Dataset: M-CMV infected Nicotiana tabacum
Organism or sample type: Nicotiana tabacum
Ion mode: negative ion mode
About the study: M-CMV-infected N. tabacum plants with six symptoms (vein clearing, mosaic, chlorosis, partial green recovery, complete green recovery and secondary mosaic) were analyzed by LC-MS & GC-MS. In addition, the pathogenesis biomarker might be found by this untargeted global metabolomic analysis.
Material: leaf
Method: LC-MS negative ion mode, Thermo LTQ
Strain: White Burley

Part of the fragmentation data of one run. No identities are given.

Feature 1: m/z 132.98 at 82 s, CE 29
{"mass": [131.84,132.86], "height": [1,100]}

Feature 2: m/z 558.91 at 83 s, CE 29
{"mass": [315.03], "height": [100]}

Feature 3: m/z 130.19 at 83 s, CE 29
{"mass": [129.92], "height": [100]}

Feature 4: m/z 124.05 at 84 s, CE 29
{"mass": [61.79,78.49,79.63,91.90,104.00,104.90,123.92], "height": [100,5,67,5,5,13,40]}

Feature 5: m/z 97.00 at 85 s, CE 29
{"mass": [52.66], "height": [100]}

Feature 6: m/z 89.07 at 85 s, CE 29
{"mass": [87.84,88.81], "height": [26,100]}

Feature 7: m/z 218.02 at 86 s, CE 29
{"mass": [87.76,145.90], "height": [100,7]}

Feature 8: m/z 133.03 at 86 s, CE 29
{"mass": [114.94,132.91], "height": [1,100]}

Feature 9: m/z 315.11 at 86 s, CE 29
{"mass": [108.84,151.82,152.84,153.97], "height": [7,8,100,7]}

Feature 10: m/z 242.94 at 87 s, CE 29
{"mass": [96.80,162.88,170.82,200.05], "height": [6,88,100,6]}

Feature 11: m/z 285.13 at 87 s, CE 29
{"mass": [170.01,179.99,198.10,241.11,242.09,250.14,251.17,266.10,267.15,268.18], "height": [12,4,3,100,9,49,6,5,18,7]}

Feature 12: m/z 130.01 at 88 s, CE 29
{"mass": [84.87,110.92,129.93], "height": [1,1,100]}
